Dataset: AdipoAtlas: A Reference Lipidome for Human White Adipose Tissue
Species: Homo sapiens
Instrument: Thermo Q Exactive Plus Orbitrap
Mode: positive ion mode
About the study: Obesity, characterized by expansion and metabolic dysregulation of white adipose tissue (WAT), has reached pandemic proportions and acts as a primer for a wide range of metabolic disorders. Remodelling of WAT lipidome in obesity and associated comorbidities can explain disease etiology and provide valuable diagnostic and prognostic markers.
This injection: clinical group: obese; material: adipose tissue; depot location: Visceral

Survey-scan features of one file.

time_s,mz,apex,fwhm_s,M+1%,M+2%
65,278.211,2.2e6,10,20,-
65,195.088,1.9e6,11,-,-
65,357.214,1.5e6,5,43,-
65,179.091,1.5e6,9,-,-
65,296.170,1.4e6,9,-,-
65,247.180,9.6e5,10,-,-
65,218.139,9.0e5,16,-,-
65,226.165,6.8e5,8,-,-
65,314.217,6.8e5,10,-,-
65,197.078,6.0e5,10,-,-
65,284.170,5.7e5,8,-,-
65,165.112,5.3e5,8,-,-
66,325.171,4.2e6,11,23,-
66,430.243,2.9e6,5,20,-
66,157.084,2.6e6,11,-,-
66,215.125,2.5e6,10,10,-
66,172.097,1.7e6,10,-,-
66,116.071,1.6e6,12,-,-
66,211.094,1.1e6,12,-,-
66,178.107,1.0e6,10,-,-
66,223.094,1.0e6,11,-,-
66,224.128,7.0e5,15,-,-
66,275.212,4.7e6,12,19,-
66,214.095,5.3e5,8,-,-
67,216.067,1.4e6,8,-,-
67,253.105,1.2e6,8,-,-
67,229.142,1.1e6,14,-,-
67,157.086,1.0e6,12,-,-
67,302.979,6.3e5,4,-,-
67,214.084,5.8e5,21,-,-
67,158.081,5.5e5,11,-,-
67,218.129,3.1e6,7,14,-
67,225.110,2.6e6,12,12,-
67,227.175,1.5e6,12,-,-
67,186.113,9.8e5,11,-,-
67,325.227,8.0e5,5,-,-
67,237.110,6.6e5,9,-,-
67,230.139,6.2e5,9,-,-
68,267.996,2.4e6,8,-,-
68,132.048,1.6e6,8,-,-
68,312.202,1.5e6,9,-,-
68,269.136,1.4e6,10,-,-
68,194.085,1.3e6,9,-,-
68,283.151,1.2e6,12,-,-
68,197.117,8.8e5,3,-,-
68,172.133,8.6e5,12,-,-
68,269.995,8.5e5,10,-,-
68,267.120,7.9e5,11,-,-
68,255.120,7.7e5,8,-,-
68,414.337,6.9e5,12,-,-
68,202.144,6.1e5,11,-,-
68,295.151,6.0e5,9,-,-
68,271.115,5.8e5,6,-,-
68,228.232,5.4e5,11,-,-
68,281.136,5.3e5,11,-,-
68,112.087,2.2e6,9,-,-
68,267.156,1.9e6,9,14,-
68,159.065,1.1e6,8,-,-
68,251.125,9.2e5,11,-,-
68,173.049,8.4e5,8,-,-
68,181.122,8.1e5,16,-,-
68,201.112,6.7e5,16,-,-
68,244.154,6.6e5,12,-,-
68,273.167,6.6e5,6,-,-
68,142.086,6.2e5,11,-,-
68,211.144,5.7e5,10,-,-
68,162.076,5.6e5,9,-,-
68,239.125,5.5e5,10,-,-
69,193.144,2.5e6,9,-,-
69,185.117,1.4e6,5,-,-
69,188.092,8.7e5,10,-,-
69,193.122,6.8e5,14,-,-
69,117.091,5.8e5,10,-,-
69,167.107,2.1e6,14,13,-
69,211.133,1.8e6,5,-,-
69,169.086,1.3e6,14,-,-
69,209.074,1.2e6,8,-,-
69,221.074,1.0e6,11,-,-
69,217.107,9.4e5,10,-,-
69,246.170,8.2e5,12,-,-
69,223.090,7.0e5,9,-,-
69,247.154,6.9e5,10,-,-
69,214.095,6.8e5,2,-,-
69,115.076,6.4e5,15,-,-
69,286.140,5.3e5,13,-,-
70,251.185,3.5e6,9,16,-
70,111.081,1.8e6,11,-,-
70,236.113,1.2e6,8,-,-
70,139.075,1.0e6,13,-,-
70,165.091,9.5e5,13,-,-
70,143.107,6.8e5,13,-,-
70,213.112,6.4e5,11,-,-
70,207.099,5.4e5,11,-,-
70,123.081,1.9e6,13,10,-
70,205.084,1.4e6,11,-,-
70,141.091,1.3e6,13,-,-
70,229.144,1.2e6,8,-,-
70,197.117,1.0e6,3,-,-
70,125.096,8.8e5,15,-,-
70,233.078,8.4e5,10,-,-
70,107.086,7.5e5,13,-,-
70,109.065,5.9e5,15,-,-
70,214.084,5.8e5,7,-,-
70,218.211,5.3e5,9,-,-
71,225.149,1.1e6,10,-,-
71,214.095,7.5e5,7,-,-
71,276.080,7.1e5,10,-,-
71,129.091,5.8e5,13,-,-
71,183.102,4.5e6,9,12,-
71,209.154,1.7e6,12,15,-
71,171.102,1.5e6,11,-,-
71,137.096,9.4e5,15,-,-
71,207.138,6.9e5,14,-,-
71,310.210,5.9e5,11,-,-
72,391.011,5.1e6,9,15,47
72,211.133,1.6e6,3,16,-
72,149.071,1.5e6,8,-,-
72,153.091,1.3e6,13,-,-
72,123.117,7.6e5,16,-,-
72,199.133,6.8e5,13,-,-
72,384.082,6.7e5,11,-,-
72,179.107,5.9e5,15,-,-
72,209.117,5.7e5,15,-,-
72,118.065,2.4e6,174,-,-
72,185.117,1.6e6,19,-,-
72,169.122,9.7e5,24,-,-
72,151.112,9.5e5,23,-,-
72,211.097,7.4e5,10,-,-
72,235.154,6.0e5,10,-,-
72,223.133,5.5e5,10,-,-
73,173.107,4.3e6,10,-,-
73,256.129,4.0e6,9,14,-
73,227.164,3.0e6,11,-,-
73,141.000,2.9e6,62,-,-
73,367.161,1.6e6,13,-,-
73,155.107,1.5e6,15,-,-
73,109.102,1.4e6,12,-,-
73,321.156,7.3e5,8,-,-
73,127.112,7.1e5,12,-,-
73,179.064,4.4e6,9,10,-
73,149.060,1.4e6,10,-,-
73,309.227,7.4e5,10,-,-
73,209.115,6.3e5,12,-,-
74,341.255,8.8e5,11,21,-
74,181.043,6.6e5,12,-,-
75,211.133,1.4e6,3,-,-
75,200.165,7.4e5,13,-,-
75,251.164,5.3e5,11,-,-
75,211.054,4.4e6,9,10,5
75,225.160,9.2e5,11,-,-
76,200.128,2.7e6,11,12,-
76,291.236,2.3e6,10,16,-
76,145.122,1.5e6,8,10,-
76,121.065,1.3e6,11,-,-
76,238.178,1.2e6,9,15,-
76,232.154,6.9e5,15,-,-
76,230.175,6.3e5,20,-,-
77,183.102,4.3e6,5,-,-
77,326.085,3.0e6,9,-,-
77,211.133,1.2e6,6,-,-
77,252.217,8.1e5,7,-,-
77,163.133,6.9e5,8,-,-
77,198.149,5.6e5,10,-,-
77,216.196,3.1e6,8,12,-
77,133.086,2.5e6,10,-,-
77,171.149,2.1e6,10,10,-
77,187.065,2.1e6,11,-,-
77,179.027,1.3e6,11,-,-
77,195.138,9.0e5,23,-,-
77,213.149,9.0e5,18,-,-
77,121.101,7.3e5,25,-,-
77,183.138,5.8e5,21,-,-
78,266.173,1.3e6,10,-,-
78,227.128,9.3e5,29,15,-
78,139.112,7.5e5,25,-,-
78,227.183,7.0e5,10,-,-
78,216.059,6.7e5,11,-,-
78,133.101,6.4e5,24,-,-
79,327.089,5.7e5,8,-,-
80,244.191,4.8e6,10,14,-
80,328.082,1.0e6,9,-,-
80,219.174,9.7e5,17,19,-
80,214.095,5.8e5,6,-,-
80,300.155,6.9e5,23,-,-
81,226.180,4.4e6,10,-,-
81,225.069,5.7e6,10,11,-
81,328.017,5.7e5,6,-,-
82,247.051,5.6e5,10,-,-
82,164.040,1.5e6,5,-,-
82,206.076,6.0e5,9,-,-
83,206.079,6.0e5,9,-,-
84,471.073,1.2e6,8,-,-
84,473.071,5.5e5,9,-,-
85,214.180,5.6e6,13,12,-
85,236.162,1.5e6,12,-,-
85,359.149,7.7e5,15,-,-
85,197.154,6.2e5,18,-,-
86,267.001,1.1e6,19,11,45
86,277.128,6.9e5,15,12,-
87,296.220,1.9e6,18,-,-
